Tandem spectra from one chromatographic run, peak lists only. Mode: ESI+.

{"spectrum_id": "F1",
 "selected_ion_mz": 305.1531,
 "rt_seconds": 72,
 "mz": [105.9574,107.0892,132.9854,138.9988,139.0387,164.0785,177.1078,202.0597,207.0325,214.1694,230.9575,233.1465,303.1421,305.1548],
 "intensity": [8,8,8,8,12,8,9,8,8,9,8,8,11,100]}

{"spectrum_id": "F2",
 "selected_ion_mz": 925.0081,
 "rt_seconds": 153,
 "mz": [344.3454,565.9432,566.0616,585.4504,677.9812,678.0505,678.9837,743.7945,789.9889,808.0079,826.9230,921.6761,922.0107,923.0091],
 "intensity": [3,4,3,3,4,3,3,3,8,3,3,3,100,23]}

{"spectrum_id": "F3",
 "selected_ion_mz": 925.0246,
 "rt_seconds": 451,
 "mz": [453.9557,545.9616,546.5710,553.7743,599.6210,677.9822,789.9946,806.5317,911.6691,916.0192,921.8068,922.0096,922.3490,923.0059],
 "intensity": [3,3,4,3,3,6,9,3,4,4,3,100,4,26]}

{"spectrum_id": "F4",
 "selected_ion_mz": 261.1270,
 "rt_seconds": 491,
 "mz": [49.9844,61.9787,140.9821,151.0095,153.0556,170.0596,196.1376,198.9349,216.9841,231.9089,239.2711,242.0220,259.1573,261.1295],
 "intensity": [6,9,8,7,7,6,6,6,6,6,6,6,7,100]}

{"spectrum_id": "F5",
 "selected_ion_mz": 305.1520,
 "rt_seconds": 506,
 "mz": [110.1137,114.9868,211.9912,227.8822,229.1441,237.9063,243.9054,244.0173,263.0057,263.8977,268.8739,277.9170,281.9162,305.1557],
 "intensity": [8,8,6,7,8,9,8,7,7,16,8,7,7,100]}

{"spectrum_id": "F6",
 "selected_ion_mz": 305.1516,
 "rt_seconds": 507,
 "mz": [103.1149,121.9990,151.0039,152.9865,179.8176,181.0500,198.9825,207.0845,209.0454,245.8953,266.1521,281.9192,303.1370,305.1550],
 "intensity": [8,8,8,9,9,11,9,9,9,8,8,13,9,100]}

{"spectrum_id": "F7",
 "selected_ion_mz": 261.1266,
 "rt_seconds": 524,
 "mz": [70.8996,109.0779,131.0306,170.9721,204.9647,205.8262,207.9504,217.9467,220.1001,238.0809,258.9315,259.1205,259.1511,261.1298],
 "intensity": [6,6,6,7,6,5,7,7,7,7,7,6,10,100]}

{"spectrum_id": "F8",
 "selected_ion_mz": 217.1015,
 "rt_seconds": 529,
 "mz": [143.0644,157.9621,160.9831,162.0936,169.0102,171.0527,176.9412,195.1518,215.1261,217.1031],
 "intensity": [6,7,6,6,6,8,7,6,5,100]}

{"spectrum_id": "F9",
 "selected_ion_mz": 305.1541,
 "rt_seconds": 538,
 "mz": [114.0197,145.1719,156.8859,167.0547,182.2114,190.8672,217.0485,224.0535,227.8782,243.8925,245.8939,259.0084,281.9091,305.1564],
 "intensity": [6,7,6,7,7,7,9,8,12,7,7,6,7,100]}

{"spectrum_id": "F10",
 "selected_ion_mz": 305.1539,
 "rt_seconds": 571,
 "mz": [107.0298,126.9618,143.1169,152.0599,195.0741,258.7427,262.8633,263.9013,267.0100,280.8608,281.3447,303.0919,303.1543,305.1554],
 "intensity": [6,6,6,7,6,6,5,6,7,5,8,6,5,100]}

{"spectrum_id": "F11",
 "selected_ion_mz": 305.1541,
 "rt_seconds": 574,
 "mz": [144.0947,193.0114,209.8778,233.0589,238.0809,244.0293,245.8935,251.0025,265.9150,267.1432,281.9170,298.9102,303.1577,305.1584],
 "intensity": [8,6,7,7,6,9,12,7,8,7,10,7,7,100]}

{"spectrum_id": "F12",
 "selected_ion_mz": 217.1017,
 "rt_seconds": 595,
 "mz": [61.0079,72.9250,96.0493,135.9330,153.9729,156.1365,168.9148,181.9565,184.9406,200.9923,206.0806,208.0338,214.9426,217.1032],
 "intensity": [6,7,8,6,6,6,6,7,7,8,7,6,7,100]}

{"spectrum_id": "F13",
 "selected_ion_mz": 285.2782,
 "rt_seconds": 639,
 "mz": [107.0093,113.0549,118.9299,133.0662,133.0869,167.9203,177.1163,184.0269,189.8557,191.7858,264.1429,268.2410,282.2403,283.1656],
 "intensity": [88,88,94,84,86,94,86,100,96,90,96,86,86,90]}

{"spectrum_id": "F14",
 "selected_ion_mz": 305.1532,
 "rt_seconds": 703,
 "mz": [118.0892,197.8836,220.8033,224.8737,228.0015,229.2192,232.9801,277.1243,282.8424,290.8650,296.1673,301.0753,303.1617,305.1549],
 "intensity": [4,4,4,5,4,5,4,5,4,4,4,4,4,100]}

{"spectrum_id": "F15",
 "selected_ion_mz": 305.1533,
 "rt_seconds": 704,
 "mz": [134.9117,164.1505,172.8565,187.0743,199.8625,221.8132,256.2525,256.8831,257.0458,275.8570,286.2705,288.8931,301.2966,305.1573],
 "intensity": [6,6,8,6,7,7,18,7,9,8,6,8,9,100]}

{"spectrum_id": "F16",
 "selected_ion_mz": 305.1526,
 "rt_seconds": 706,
 "mz": [107.9628,118.0721,134.8748,148.0255,175.0907,219.1330,222.2108,235.1791,237.8850,245.8772,256.2572,267.0334,286.2742,305.1561],
 "intensity": [8,8,7,7,10,7,7,7,7,7,18,11,8,100]}

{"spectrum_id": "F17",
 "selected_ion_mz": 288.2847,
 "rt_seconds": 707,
 "mz": [127.8832,177.1668,186.2016,193.1611,221.0581,227.7875,228.0609,249.1492,252.2502,265.2442,268.2600,269.2617,286.2723,288.2890],
 "intensity": [4,3,3,4,4,4,4,5,3,4,12,6,7,100]}

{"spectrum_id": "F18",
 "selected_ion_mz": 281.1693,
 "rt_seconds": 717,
 "mz": [83.8928,119.0059,142.9576,149.0246,171.0632,200.8542,219.1769,237.8878,240.7791,241.9324,248.2106,266.0615,279.1924,281.1718],
 "intensity": [7,8,8,7,8,7,7,7,8,7,7,7,10,100]}

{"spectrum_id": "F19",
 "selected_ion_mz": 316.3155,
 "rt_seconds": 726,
 "mz": [106.0806,106.1052,129.0559,141.0339,180.9482,187.1149,204.8906,228.1926,273.1131,282.2787,283.1602,291.8908,300.2863,314.0908],
 "intensity": [66,66,100,63,74,78,77,65,65,92,65,72,85,72]}

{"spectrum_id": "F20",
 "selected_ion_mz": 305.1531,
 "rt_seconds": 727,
 "mz": [109.0532,122.0607,136.0352,151.1044,189.8586,194.8798,219.1799,225.9529,249.1805,276.0950,288.1121,302.6766,303.1321,305.1562],
 "intensity": [7,7,10,8,8,7,9,7,7,9,11,7,44,100]}

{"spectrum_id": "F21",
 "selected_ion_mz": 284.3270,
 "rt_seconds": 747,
 "mz": [133.0828,134.0921,166.0607,167.1397,172.2028,177.1692,193.0391,211.0531,237.9109,238.1333,248.2386,260.0828,282.2817,284.3294],
 "intensity": [14,9,8,9,8,10,10,8,11,10,9,9,31,100]}

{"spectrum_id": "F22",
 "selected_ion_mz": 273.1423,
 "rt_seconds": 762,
 "mz": [158.9604,158.9948,165.0417,166.0815,170.9828,202.9073,204.9879,208.8788,222.8638,230.0661,230.1666,252.8722,271.1207,273.1453],
 "intensity": [13,7,10,7,6,7,6,8,6,7,7,9,6,100]}

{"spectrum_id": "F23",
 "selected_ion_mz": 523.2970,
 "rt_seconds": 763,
 "mz": [116.0371,191.9569,199.9836,265.9382,271.0355,273.1454,273.2057,274.1498,288.9236,291.1566,402.7289,437.1077,467.2545,521.1888],
 "intensity": [7,8,7,7,7,100,9,27,7,18,8,7,7,8]}

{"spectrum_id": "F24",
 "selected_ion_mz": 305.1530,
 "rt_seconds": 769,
 "mz": [105.0704,132.1746,192.0202,212.0114,217.8588,219.8698,245.0349,245.0774,265.8180,272.7550,284.8175,289.1806,290.1833,305.1553],
 "intensity": [4,4,5,4,4,4,5,8,4,5,4,4,6,100]}

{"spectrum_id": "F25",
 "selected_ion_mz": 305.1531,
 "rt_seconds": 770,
 "mz": [172.1063,205.8921,211.1198,216.2197,245.0766,253.3036,261.8674,262.8700,276.9091,278.1957,279.9679,281.9061,289.1730,305.1570],
 "intensity": [3,3,4,4,13,4,3,6,4,4,4,3,3,100]}

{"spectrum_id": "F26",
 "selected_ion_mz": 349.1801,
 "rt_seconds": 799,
 "mz": [106.0789,122.0587,147.1068,198.0829,236.0285,249.1828,252.0134,280.2415,283.1310,319.2024,347.1444,347.2528,347.3076,349.1842],
 "intensity": [6,6,7,8,6,14,6,6,7,8,6,11,6,100]}

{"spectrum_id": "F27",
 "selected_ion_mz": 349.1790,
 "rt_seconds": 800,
 "mz": [48.0242,129.9849,205.0222,236.0394,243.1290,249.1830,250.1861,259.2076,270.9897,283.1106,298.2230,328.9652,347.1329,349.1834],
 "intensity": [8,7,10,11,6,50,10,9,8,8,8,8,8,100]}

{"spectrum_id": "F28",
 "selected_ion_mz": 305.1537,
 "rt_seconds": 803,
 "mz": [93.8870,110.9737,132.0832,135.0967,214.9806,223.0956,249.1800,262.1381,264.9718,265.7012,280.8723,283.0334,303.1712,305.1571],
 "intensity": [3,3,3,3,3,3,11,3,3,3,4,3,3,100]}

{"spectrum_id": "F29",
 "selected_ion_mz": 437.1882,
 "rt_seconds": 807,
 "mz": [110.1095,141.1311,234.0753,251.1480,299.2534,304.1085,330.2301,337.9094,367.6559,399.2018,421.3630,422.3622,435.3857,437.1924],
 "intensity": [5,5,4,4,7,5,4,6,5,4,5,4,5,100]}

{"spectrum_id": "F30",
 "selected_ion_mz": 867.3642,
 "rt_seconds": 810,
 "mz": [306.7623,311.2582,312.2678,346.4099,438.2151,443.8913,450.1318,452.2719,453.1661,454.1704,455.1642,456.1608,456.2922,806.2789],
 "intensity": [5,7,5,5,5,5,5,7,100,55,16,5,8,5]}

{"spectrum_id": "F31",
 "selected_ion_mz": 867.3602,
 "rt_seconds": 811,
 "mz": [151.0439,167.1064,291.1811,311.2479,419.7403,437.1766,452.2792,453.1646,454.1681,454.5190,455.1651,456.1703,522.6711,705.0211],
 "intensity": [4,3,3,5,3,4,5,100,31,3,11,7,3,3]}

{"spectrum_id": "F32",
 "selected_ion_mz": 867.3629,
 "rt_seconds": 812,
 "mz": [240.1959,268.1631,291.1609,311.2593,359.0932,416.9763,430.8058,433.7273,437.1934,452.9532,453.1654,454.1667,455.1613,852.2358],
 "intensity": [5,5,5,10,5,5,6,5,7,5,100,27,15,5]}

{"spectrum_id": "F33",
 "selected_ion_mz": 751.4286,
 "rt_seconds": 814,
 "mz": [97.9036,129.0540,181.9594,231.2884,248.0885,299.2551,337.2337,338.2371,339.2365,431.2852,437.1913,438.2006,439.2056,735.6658],
 "intensity": [3,3,2,2,3,5,100,19,4,3,29,9,2,2]}

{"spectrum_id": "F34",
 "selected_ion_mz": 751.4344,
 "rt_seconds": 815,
 "mz": [265.1369,275.7015,298.0405,306.7204,320.7540,337.2345,337.3125,338.2355,339.2447,437.1899,438.1913,439.1938,656.9180,705.4645],
 "intensity": [6,5,6,5,5,100,6,21,8,37,10,10,5,5]}

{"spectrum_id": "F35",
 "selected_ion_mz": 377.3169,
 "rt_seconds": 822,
 "mz": [107.0897,135.1106,155.1162,168.9796,207.0992,217.8795,239.1112,257.1895,275.0147,277.2306,322.8608,362.1469,375.1277,375.2237],
 "intensity": [94,81,79,85,83,100,85,85,85,100,98,87,83,85]}

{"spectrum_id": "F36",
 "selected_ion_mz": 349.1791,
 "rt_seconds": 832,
 "mz": [108.1158,132.9217,142.0809,157.9975,191.1855,223.2562,230.9191,236.0863,268.1108,281.9196,291.6874,293.0930,347.2198,349.1818],
 "intensity": [7,7,7,8,8,7,7,9,8,7,10,7,10,100]}

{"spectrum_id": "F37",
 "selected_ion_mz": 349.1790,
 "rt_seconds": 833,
 "mz": [123.1140,137.1005,179.0846,183.1667,193.0808,209.1636,227.0339,240.0939,241.1529,307.1425,311.7816,329.2939,347.2596,349.1825],
 "intensity": [6,8,7,7,7,8,9,6,7,6,6,9,7,100]}

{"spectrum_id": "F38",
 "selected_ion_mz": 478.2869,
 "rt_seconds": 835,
 "mz": [115.0081,120.0918,213.2012,216.0597,321.3270,335.2510,337.0244,337.2742,338.2746,425.3614,426.7664,440.2506,461.4298,462.4261],
 "intensity": [5,6,7,8,14,6,6,100,17,6,6,6,11,6]}

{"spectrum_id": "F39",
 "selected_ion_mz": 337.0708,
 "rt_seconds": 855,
 "mz": [78.9208,105.0725,109.8444,144.9899,210.0339,211.8376,247.2301,248.9041,280.2211,291.2830,293.8976,326.2348,335.2162,337.0735],
 "intensity": [6,6,6,5,7,6,6,6,7,6,7,7,5,100]}

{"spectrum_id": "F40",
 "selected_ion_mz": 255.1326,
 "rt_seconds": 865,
 "mz": [109.1029,162.0077,192.8704,195.9132,196.1291,205.8719,213.9175,215.1409,224.1132,226.8927,242.0684,245.8766,253.1451,255.1343],
 "intensity": [8,10,9,20,10,9,23,9,9,10,12,10,9,100]}

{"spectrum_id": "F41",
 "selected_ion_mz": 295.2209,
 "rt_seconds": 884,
 "mz": [79.9640,149.0197,158.9572,235.1689,236.1700,253.1342,255.1339,256.1396,257.1492,273.1436,275.1659,275.2030,293.2057,295.2198],
 "intensity": [7,7,6,9,8,8,100,24,35,11,10,7,12,29]}

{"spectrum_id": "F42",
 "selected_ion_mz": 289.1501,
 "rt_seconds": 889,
 "mz": [115.0401,176.9838,177.0282,215.0739,217.8969,220.9379,232.9680,233.0889,234.0962,241.1342,248.0380,251.1021,258.1605,289.1521],
 "intensity": [3,3,8,3,3,3,3,29,5,3,3,9,4,100]}

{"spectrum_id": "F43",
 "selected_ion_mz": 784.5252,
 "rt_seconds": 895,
 "mz": [184.0755,199.1804,227.1738,228.1801,254.1852,261.1596,295.2280,298.2083,332.1976,340.2556,374.2480,411.2927,445.2666,784.5340],
 "intensity": [18,30,13,12,12,24,17,20,15,19,27,16,15,100]}

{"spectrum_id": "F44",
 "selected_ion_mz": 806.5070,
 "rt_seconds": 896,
 "mz": [146.9787,201.0885,294.9325,300.9306,313.2032,343.7038,481.2585,491.4151,539.5087,668.8377,763.5042,780.4859,804.7091,806.5132],
 "intensity": [3,3,3,4,3,3,3,3,3,3,3,3,3,100]}

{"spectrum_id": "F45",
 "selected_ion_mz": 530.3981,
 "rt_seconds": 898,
 "mz": [192.1719,198.0600,218.1408,236.1466,367.0377,411.7454,432.8360,466.2092,492.2224,506.6825,512.4017,527.3268,528.1453,530.4012],
 "intensity": [9,8,8,30,8,10,8,10,8,8,15,8,9,100]}

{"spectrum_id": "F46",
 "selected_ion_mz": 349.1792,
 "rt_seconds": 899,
 "mz": [113.8711,139.9560,210.9030,228.1359,259.0344,262.2380,283.2444,289.1570,294.3345,305.8776,318.1680,329.1387,347.1141,349.1834],
 "intensity": [3,3,3,3,3,3,4,3,3,4,3,3,5,100]}

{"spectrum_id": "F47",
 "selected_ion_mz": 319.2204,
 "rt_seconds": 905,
 "mz": [105.0827,193.0863,194.0416,232.1456,289.0081,297.0931,298.1163,299.1956,301.2130,302.1713,306.1944,310.1531,316.3267,319.2226],
 "intensity": [7,6,5,7,5,5,6,5,23,5,6,5,5,100]}

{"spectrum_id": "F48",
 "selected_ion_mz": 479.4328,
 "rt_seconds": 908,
 "mz": [109.0969,223.1046,225.1474,279.9248,321.3227,322.3176,389.1573,421.3572,422.3617,461.4218,462.4295,476.7762,477.4257,479.4358],
 "intensity": [9,9,15,9,24,11,9,31,13,59,21,9,15,100]}

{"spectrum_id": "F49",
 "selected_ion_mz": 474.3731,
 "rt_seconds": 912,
 "mz": [91.0637,162.1029,226.9709,228.9843,236.1495,237.1479,237.1945,267.2021,295.0074,347.2068,400.1844,456.3652,472.3651,474.3749],
 "intensity": [10,8,7,9,100,13,8,7,9,7,9,23,8,94]}

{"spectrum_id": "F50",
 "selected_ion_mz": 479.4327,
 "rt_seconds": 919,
 "mz": [125.1096,152.0797,193.9613,224.2565,225.1366,317.2811,321.3222,322.3290,421.3557,422.3603,423.3721,461.4197,462.4265,479.4348],
 "intensity": [12,10,10,9,11,9,41,9,23,17,10,25,22,100]}

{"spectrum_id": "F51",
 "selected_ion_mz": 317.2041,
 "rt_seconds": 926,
 "mz": [151.0431,165.0595,171.0050,182.2036,182.9916,201.0939,221.1614,254.2357,284.9250,291.9829,300.1678,301.2446,315.1535,317.2084],
 "intensity": [7,5,6,7,6,5,6,6,6,8,7,7,21,100]}

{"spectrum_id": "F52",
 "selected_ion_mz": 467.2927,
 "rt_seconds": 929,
 "mz": [201.1110,222.2403,233.0593,248.0006,255.1698,287.1907,320.0809,337.1342,351.7052,371.1869,376.3275,396.2685,422.1473,467.2995],
 "intensity": [6,6,7,6,6,6,6,6,7,7,7,6,8,100]}

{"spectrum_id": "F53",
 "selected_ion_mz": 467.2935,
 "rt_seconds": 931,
 "mz": [207.0449,250.1996,267.2903,308.1027,317.2210,388.3058,409.7532,427.2646,431.0909,449.1236,460.2598,464.3025,465.4210,467.2969],
 "intensity": [5,5,6,5,6,6,6,5,5,6,6,5,5,100]}

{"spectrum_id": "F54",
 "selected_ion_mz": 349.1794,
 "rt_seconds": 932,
 "mz": [136.9328,137.0446,156.1466,159.1178,165.0524,166.0566,216.2726,261.1788,280.0414,307.1182,311.1249,312.0489,347.2404,349.1812],
 "intensity": [4,4,4,7,42,14,5,5,4,6,5,5,5,100]}

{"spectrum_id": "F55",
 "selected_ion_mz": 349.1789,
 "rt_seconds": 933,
 "mz": [157.8023,162.1143,165.0526,166.0567,273.1924,280.7211,287.2007,287.6832,292.1872,301.1273,303.1685,331.2616,347.2180,347.2559],
 "intensity": [41,32,100,55,30,28,30,28,29,33,41,30,30,29]}

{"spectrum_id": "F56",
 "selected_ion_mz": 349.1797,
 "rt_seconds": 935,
 "mz": [76.9407,158.0975,165.0507,165.1516,194.0749,197.2319,259.2106,266.9452,283.1573,290.2749,300.8787,311.1423,330.9682,349.1828],
 "intensity": [4,5,12,6,5,7,5,5,4,5,5,5,4,100]}

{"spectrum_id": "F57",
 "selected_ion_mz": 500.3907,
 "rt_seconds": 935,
 "mz": [128.0677,131.0604,143.1266,144.0973,153.0901,184.8922,236.1478,237.1475,256.0097,312.1245,433.3000,447.1555,498.3706,500.3914],
 "intensity": [9,10,9,8,11,13,100,14,10,9,11,8,16,65]}

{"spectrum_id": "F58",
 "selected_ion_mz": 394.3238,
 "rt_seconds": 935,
 "mz": [93.0689,139.9607,169.0830,171.1181,206.7670,221.2059,223.0955,245.9892,248.0883,331.2036,360.3348,392.2767,392.3156,394.3279],
 "intensity": [6,6,6,6,8,6,6,7,8,7,7,6,11,100]}

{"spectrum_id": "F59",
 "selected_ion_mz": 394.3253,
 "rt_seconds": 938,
 "mz": [142.9503,167.1012,181.1251,240.2326,268.1953,281.1312,337.2107,343.2908,347.1807,351.1502,351.1825,378.2719,392.3020,394.3276],
 "intensity": [6,6,6,6,6,8,6,6,5,6,7,5,12,100]}

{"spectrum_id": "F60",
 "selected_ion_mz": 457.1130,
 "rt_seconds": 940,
 "mz": [121.0651,197.0625,211.0744,237.0903,245.0315,315.0982,349.0623,351.0484,415.2890,455.2000,455.2489,455.3112,455.4322,457.1190],
 "intensity": [13,27,27,14,16,11,11,13,11,14,15,23,15,100]}

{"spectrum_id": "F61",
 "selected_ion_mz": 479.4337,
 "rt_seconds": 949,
 "mz": [68.8863,97.0448,137.1354,193.1526,213.1199,225.1423,293.2086,324.0562,422.3738,460.1055,461.4278,462.4265,477.2235,479.4355],
 "intensity": [8,8,8,9,8,15,10,8,8,8,60,25,8,100]}

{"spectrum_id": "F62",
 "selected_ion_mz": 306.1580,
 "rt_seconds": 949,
 "mz": [149.0190,150.0566,239.1080,240.8840,245.1938,245.9642,249.0767,250.9933,255.0298,301.0927,302.8601,306.1591],
 "intensity": [19,11,9,10,14,16,11,10,12,11,10,100]}

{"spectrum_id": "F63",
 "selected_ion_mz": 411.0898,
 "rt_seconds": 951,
 "mz": [140.9658,152.1093,251.8142,275.8351,312.6612,333.2683,349.2574,351.1458,359.2933,371.2255,393.2357,408.3058,409.3359,411.0920],
 "intensity": [2,2,2,2,2,2,2,2,2,2,2,2,2,100]}

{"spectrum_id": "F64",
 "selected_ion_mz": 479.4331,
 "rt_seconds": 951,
 "mz": [125.1042,202.1003,294.8814,321.3227,402.3698,415.0928,421.3539,422.3577,461.0972,461.4276,462.4334,463.4225,477.3246,479.4365],
 "intensity": [11,7,7,12,7,7,11,10,7,45,20,14,13,100]}

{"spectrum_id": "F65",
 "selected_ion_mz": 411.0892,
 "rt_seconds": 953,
 "mz": [45.0096,97.0645,183.1318,193.8782,217.7503,227.8835,243.1290,288.2126,323.9311,345.1924,367.1792,398.3632,403.2723,411.0935],
 "intensity": [1,1,1,1,1,1,1,1,2,1,1,1,2,100]}

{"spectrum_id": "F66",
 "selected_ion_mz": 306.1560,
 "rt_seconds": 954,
 "mz": [71.0355,149.0244,149.0466,150.0285,196.9722,203.1144,208.9681,219.9940,239.8937,263.8956,295.1821,301.1102,304.1417,306.1588],
 "intensity": [20,85,16,16,18,17,18,17,17,18,18,18,27,100]}

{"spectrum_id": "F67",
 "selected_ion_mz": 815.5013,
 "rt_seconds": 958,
 "mz": [45.9707,158.0249,285.2442,336.2538,429.2452,437.2197,460.3488,473.0326,630.7593,637.7316,693.3635,705.9827,743.3939,815.5135],
 "intensity": [11,7,9,8,7,7,7,8,7,7,7,9,8,100]}

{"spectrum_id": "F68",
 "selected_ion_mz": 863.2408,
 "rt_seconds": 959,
 "mz": [60.9442,153.0728,210.9925,314.0806,331.0942,532.1281,544.1597,817.2202,834.5652,836.2565,845.2474,846.2334,847.2448,863.2513],
 "intensity": [9,10,9,11,17,10,10,10,10,9,11,15,15,100]}

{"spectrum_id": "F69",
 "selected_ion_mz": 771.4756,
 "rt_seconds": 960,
 "mz": [165.1594,173.0765,185.0654,235.1515,311.1250,313.2138,355.2264,399.0548,430.9214,492.9959,496.3514,668.3386,685.3931,768.5446],
 "intensity": [75,81,87,90,100,83,94,87,87,81,85,88,92,81]}

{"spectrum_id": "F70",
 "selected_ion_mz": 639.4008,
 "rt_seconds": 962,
 "mz": [158.9646,170.0913,311.1131,362.1773,365.1428,459.0520,474.2242,487.8346,513.3578,538.2863,549.1999,621.2486,634.1385,639.4045],
 "intensity": [9,9,9,9,13,9,9,10,11,11,13,9,10,100]}

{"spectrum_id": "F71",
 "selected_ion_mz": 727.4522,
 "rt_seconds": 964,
 "mz": [311.2552,373.2994,430.9178,436.0146,461.1830,492.3074,544.6345,592.8292,665.6921,684.7967,686.6834,712.7377,721.8417,727.4581],
 "intensity": [3,3,3,3,3,3,3,3,3,3,3,3,3,100]}

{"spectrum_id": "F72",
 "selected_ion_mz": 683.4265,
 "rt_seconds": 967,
 "mz": [104.1038,159.1179,254.1759,274.1377,284.2237,323.0471,485.2711,493.3767,554.7133,597.3248,630.3206,649.3098,674.1814,683.4331],
 "intensity": [2,2,2,2,2,3,2,3,2,3,2,2,2,100]}

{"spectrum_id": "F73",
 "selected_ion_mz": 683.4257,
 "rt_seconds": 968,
 "mz": [147.0898,175.1065,185.0762,207.1337,215.1676,294.9257,356.1799,571.8835,608.8890,635.7486,638.8788,667.2997,680.4841,683.4345],
 "intensity": [2,2,3,3,3,2,3,2,3,3,2,3,3,100]}

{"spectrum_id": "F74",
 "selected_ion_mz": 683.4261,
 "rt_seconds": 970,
 "mz": [173.0738,226.9530,257.1320,317.8131,387.8821,400.9773,592.8816,597.3388,604.7409,644.3636,667.7725,681.6274,681.7209,683.4323],
 "intensity": [4,4,4,4,4,4,4,4,4,5,5,5,5,100]}

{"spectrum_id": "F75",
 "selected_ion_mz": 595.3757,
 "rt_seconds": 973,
 "mz": [171.0574,183.1015,237.1579,256.9470,266.8738,269.2526,385.2251,397.0176,501.5127,509.2656,520.9481,584.6332,593.0513,595.3807],
 "intensity": [2,2,2,2,2,2,2,2,2,3,2,3,2,100]}

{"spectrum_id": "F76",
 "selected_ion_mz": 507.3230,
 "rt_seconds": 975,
 "mz": [120.0832,139.0698,203.1058,288.9349,292.2621,308.3017,424.2336,433.0600,469.3372,474.3590,487.3247,488.4546,492.3672,507.3258],
 "intensity": [12,10,10,11,11,10,12,10,11,31,14,10,37,100]}

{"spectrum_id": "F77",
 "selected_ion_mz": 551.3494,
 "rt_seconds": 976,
 "mz": [150.0617,170.0952,188.0680,200.1274,215.0219,259.2111,287.1386,474.0471,492.3162,511.3536,513.0203,531.4632,537.0020,551.3536],
 "intensity": [3,3,2,2,2,2,2,2,3,2,3,3,2,100]}

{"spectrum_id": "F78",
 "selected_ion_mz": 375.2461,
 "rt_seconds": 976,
 "mz": [125.9483,149.1326,159.1205,171.0221,190.0235,200.8940,215.0335,280.1982,289.9127,306.8466,359.2972,373.1578,375.2488],
 "intensity": [8,10,8,9,10,7,8,9,6,6,8,5,100]}

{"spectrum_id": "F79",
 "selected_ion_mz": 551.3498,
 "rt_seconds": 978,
 "mz": [156.0746,185.8326,188.0639,218.0764,244.1542,271.1459,303.1364,378.8530,465.2420,517.4334,528.0120,549.1113,549.3382,551.3549],
 "intensity": [1,1,1,1,1,2,1,1,2,1,1,1,1,100]}

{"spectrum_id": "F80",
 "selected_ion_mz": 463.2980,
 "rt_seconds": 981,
 "mz": [109.0781,156.0781,162.8272,166.0507,183.1156,185.1303,226.9560,246.0923,315.1010,337.1611,402.6969,433.0600,460.3997,463.3013],
 "intensity": [3,6,4,3,3,3,3,3,3,8,3,3,3,100]}

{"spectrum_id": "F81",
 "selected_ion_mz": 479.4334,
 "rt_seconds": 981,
 "mz": [123.1118,125.1089,217.1075,225.1376,241.9356,295.2196,298.1920,343.2242,362.9921,421.3523,422.3666,461.4259,462.4328,479.4394],
 "intensity": [11,42,11,21,11,12,11,12,10,19,11,72,45,100]}

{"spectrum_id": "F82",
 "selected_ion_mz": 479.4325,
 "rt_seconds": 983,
 "mz": [125.1005,131.0901,148.1126,169.0030,225.1400,226.1503,253.1868,266.1851,321.3314,421.3633,422.3502,437.3369,461.4281,462.4295],
 "intensity": [24,26,26,25,29,25,27,27,58,58,46,26,100,98]}

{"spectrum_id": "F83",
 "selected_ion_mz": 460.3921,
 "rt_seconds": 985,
 "mz": [164.1481,209.1178,223.1671,275.9002,295.8871,363.2654,377.2011,385.8820,393.1991,399.1743,441.3335,446.3147,457.2204,460.3939],
 "intensity": [20,20,20,23,26,25,28,24,21,26,26,24,22,100]}

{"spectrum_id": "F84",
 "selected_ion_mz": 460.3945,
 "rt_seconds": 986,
 "mz": [112.0478,151.1363,156.0712,158.9622,199.0896,233.2175,334.0462,399.2816,401.2247,413.2173,422.3338,445.3775,458.3446,460.3979],
 "intensity": [25,34,31,25,23,33,27,26,29,24,25,25,24,100]}

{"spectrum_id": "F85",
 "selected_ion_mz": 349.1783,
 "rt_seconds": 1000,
 "mz": [116.0328,121.0995,142.9624,195.1078,198.0266,255.1698,255.2048,282.9900,291.1200,292.3302,307.2682,336.2212,347.1624,349.1810],
 "intensity": [4,4,3,4,4,4,4,4,4,4,4,4,4,100]}

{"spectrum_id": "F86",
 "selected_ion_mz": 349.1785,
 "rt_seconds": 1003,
 "mz": [90.9347,167.8200,194.0890,195.1052,237.2224,239.0622,248.2579,273.1138,323.0900,337.2039,342.4174,347.0960,347.1701,349.1824],
 "intensity": [5,4,4,7,5,6,4,7,4,4,5,5,7,100]}

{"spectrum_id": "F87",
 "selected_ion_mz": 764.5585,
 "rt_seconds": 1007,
 "mz": [183.1178,262.1536,311.2575,318.0466,337.1590,415.2455,456.3597,467.2576,473.4084,474.3712,508.3206,760.5846,760.6450,764.5634],
 "intensity": [12,11,12,11,11,11,20,14,11,43,18,11,11,100]}

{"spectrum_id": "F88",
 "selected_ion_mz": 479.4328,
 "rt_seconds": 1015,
 "mz": [133.0683,141.1095,171.0293,225.1402,239.8468,421.3570,422.3647,437.6693,461.4308,462.4331,463.4365,477.3158,477.4142,479.4358],
 "intensity": [6,6,6,8,6,20,8,6,33,16,9,13,10,100]}

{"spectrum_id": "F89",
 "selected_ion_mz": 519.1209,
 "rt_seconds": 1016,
 "mz": [108.9450,165.0670,167.1448,173.0209,174.0253,187.0345,188.0394,205.0461,294.0099,337.0670,355.0757,389.0467,517.3713,519.1255],
 "intensity": [4,4,4,37,4,100,14,10,4,8,10,4,12,5]}

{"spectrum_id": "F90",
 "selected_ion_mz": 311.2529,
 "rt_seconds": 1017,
 "mz": [124.1275,151.0414,165.0525,197.0334,209.0197,214.0943,227.0459,233.1929,237.1270,250.2183,308.8749,309.1294,309.2019,311.2540],
 "intensity": [7,9,20,5,5,7,6,6,5,6,6,8,57,100]}

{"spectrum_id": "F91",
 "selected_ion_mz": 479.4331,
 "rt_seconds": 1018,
 "mz": [115.0401,165.0595,189.0120,225.1393,232.1364,421.3460,423.3855,434.3446,461.4257,462.4268,462.5165,477.3134,477.4179,479.4379],
 "intensity": [9,8,9,16,8,16,9,8,53,14,9,11,11,100]}

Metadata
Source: Peltigera hymenina (lichen)
Instrument: maXis
Material: lichen surface scrape
Method: UHPLC C18, Maxis Q-TOF, positive ESI
Extract: 50:50 acetonitrile/water
Dataset: Peltigera sp Lichen Average Surface Scrape
